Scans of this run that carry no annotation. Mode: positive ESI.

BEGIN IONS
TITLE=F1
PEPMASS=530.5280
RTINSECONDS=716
90.9725 3
117.0911 3
130.1625 4
135.1178 3
136.1131 3
158.9630 4
184.8821 3
217.1539 3
226.9515 13
243.9467 3
252.8677 3
293.1227 4
305.1560 4
374.9375 3
416.3796 4
437.5028 3
472.3949 3
483.3409 3
516.2618 3
521.2571 3
524.4473 4
530.5247 100
END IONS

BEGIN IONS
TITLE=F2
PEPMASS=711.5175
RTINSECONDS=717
151.0581 4
226.9550 8
231.1606 4
249.1729 3
345.2194 3
360.2712 3
362.9052 4
362.9317 3
409.3686 4
460.4004 4
461.3233 4
474.4085 6
495.2667 7
496.2637 4
587.7978 3
628.8235 3
643.5414 3
644.4354 3
663.4493 6
708.5127 7
709.9954 5
711.5160 100
END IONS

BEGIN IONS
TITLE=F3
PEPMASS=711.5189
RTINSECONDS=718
153.0504 2
158.9625 3
226.9546 4
267.1472 2
270.9766 2
339.1916 1
381.2610 2
409.2587 2
418.2950 1
431.2954 2
472.4252 2
474.4134 3
485.2812 1
488.4958 2
510.8991 1
576.4752 2
599.3968 1
660.0068 1
668.4445 2
708.2816 2
708.4394 2
711.5172 100
END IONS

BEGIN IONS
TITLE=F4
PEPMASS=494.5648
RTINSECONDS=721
107.9661 7
111.1195 6
156.9900 11
158.9621 9
162.9378 7
226.9547 17
242.2852 10
243.2911 15
254.2838 7
261.1433 7
271.3103 6
274.8293 9
299.2048 6
307.1926 7
342.2768 6
357.1483 10
416.3828 7
430.9080 6
488.5783 7
491.7817 6
492.5391 7
494.5632 100
END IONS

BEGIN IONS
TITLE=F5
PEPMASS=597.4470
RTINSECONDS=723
129.9841 7
205.1127 7
226.9521 25
232.1133 8
272.2155 6
311.2765 6
311.9124 7
321.2180 7
323.2186 8
331.1999 6
340.3644 6
340.4048 7
362.9310 12
375.8734 6
430.9222 11
460.1328 6
486.3383 6
494.7338 6
531.5232 6
584.1906 8
594.5009 7
597.4457 100
END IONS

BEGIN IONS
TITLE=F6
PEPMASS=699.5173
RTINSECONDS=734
149.0927 8
158.9669 13
196.1747 8
220.0054 8
220.2653 10
226.9509 34
235.0893 7
278.2092 10
294.9435 18
311.3013 11
417.2903 7
430.9178 23
431.9058 12
447.9008 10
566.8644 11
566.8985 12
567.9003 7
667.4166 7
696.9982 8
697.4396 7
697.5151 12
699.5228 100
END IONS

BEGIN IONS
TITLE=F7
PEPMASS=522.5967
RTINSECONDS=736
119.0072 5
158.9668 4
196.1107 4
206.9334 5
245.2892 4
250.1223 4
270.3113 5
271.3146 4
295.2020 4
300.8849 4
318.2836 4
318.9053 5
337.7679 4
352.9870 6
439.1537 5
468.4110 4
485.3654 4
498.2175 4
519.4694 4
519.6190 4
520.3088 4
522.5978 100
END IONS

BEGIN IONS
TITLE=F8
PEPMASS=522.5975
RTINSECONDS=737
132.1613 3
156.1384 2
182.8901 3
216.0084 3
226.8048 2
256.2906 3
270.2777 3
270.3206 2
283.3207 3
392.1048 2
402.7217 3
420.7357 2
424.3440 3
439.0313 2
455.3010 3
482.3781 3
489.3048 4
519.3406 2
519.4373 5
520.5356 4
520.5869 4
522.5956 100
END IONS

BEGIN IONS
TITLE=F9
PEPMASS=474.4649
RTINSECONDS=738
158.9588 10
320.8620 8
336.9698 9
362.9264 10
402.1228 12
432.1487 8
471.0974 8
471.3250 10
472.3210 7
472.4933 10
474.4600 100
END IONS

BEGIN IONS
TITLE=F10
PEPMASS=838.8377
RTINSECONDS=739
122.0977 10
131.0860 10
226.9520 100
227.9589 9
292.1924 10
294.9333 10
303.3232 9
362.9302 11
430.9177 10
489.2924 9
498.8985 13
533.2592 9
566.8921 28
567.8999 10
585.4523 10
613.4851 10
634.8828 16
702.6519 9
702.8553 9
737.3669 9
836.5914 9
836.7820 9
END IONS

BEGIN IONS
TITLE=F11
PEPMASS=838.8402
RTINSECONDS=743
149.1722 10
173.1512 11
192.1476 10
227.0116 100
291.2698 15
295.0169 14
337.3897 10
358.3216 10
363.0176 14
431.0294 14
487.4123 10
504.3884 11
533.0336 10
565.3805 13
567.0424 12
635.0387 40
654.6546 10
703.0484 18
771.0272 11
816.7076 11
834.7242 11
836.8525 10
END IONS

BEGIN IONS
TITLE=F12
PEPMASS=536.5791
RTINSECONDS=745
158.9618 8
268.9562 7
270.3222 6
283.2881 9
284.2978 18
284.3345 9
285.3002 8
309.2064 7
323.1416 7
327.3446 9
329.2305 7
362.9352 7
396.4293 9
421.2353 8
473.4431 6
479.1635 7
521.1718 8
533.4333 9
533.8438 8
534.3853 7
534.5615 13
536.5762 100
END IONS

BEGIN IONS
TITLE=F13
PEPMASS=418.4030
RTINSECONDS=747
149.0196 7
217.1157 6
226.9400 7
304.1104 7
351.2236 6
377.8991 7
392.8820 6
412.1545 8
416.3903 5
418.4018 100
END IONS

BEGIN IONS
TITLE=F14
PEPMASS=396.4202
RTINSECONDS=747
73.0989 4
90.9744 6
102.0924 5
130.1605 6
138.1210 5
158.9611 4
187.1786 4
200.2062 5
214.0183 5
284.3029 6
326.2178 6
326.3472 6
340.3560 13
341.3553 9
353.0835 5
357.1510 9
379.3009 4
393.2134 5
393.3002 6
394.2257 5
394.4101 7
396.4185 100
END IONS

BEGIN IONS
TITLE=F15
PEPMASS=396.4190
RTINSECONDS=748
88.0463 5
110.0896 6
115.0303 5
120.0162 4
130.1593 16
131.0880 5
156.1383 5
158.9597 6
186.1937 4
190.9793 4
198.1777 5
200.2085 5
266.7336 6
284.2939 16
311.0591 5
323.7665 4
340.3535 19
341.3624 6
358.7636 5
393.0744 5
393.1809 5
396.4187 100
END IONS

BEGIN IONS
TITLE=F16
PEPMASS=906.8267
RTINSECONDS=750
226.9514 100
294.9436 18
362.9256 17
503.2459 17
512.2443 16
533.2506 16
537.2282 68
538.2318 27
555.2382 100
556.2380 29
581.2134 39
582.2163 27
587.2603 23
588.2608 21
613.2456 53
624.2458 18
625.2612 17
631.2529 63
632.2567 29
702.8558 16
903.5616 38
904.5593 31
END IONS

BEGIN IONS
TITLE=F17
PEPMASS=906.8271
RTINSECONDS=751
226.9491 36
362.9243 26
430.9118 26
537.2274 12
555.2419 20
569.2590 12
581.2134 14
587.2551 12
608.2665 11
609.2830 10
613.2343 11
625.2607 13
626.2683 11
631.2551 100
632.2636 12
633.2574 15
770.8601 16
884.5540 10
887.5636 9
903.5544 15
903.6609 9
904.5504 30
END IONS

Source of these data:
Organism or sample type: Cyanobacteria
MS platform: maXis
Method: maXis instrument
Dataset: Cyanobacterial collection Plate31
Tags: cyanobacteria
Repository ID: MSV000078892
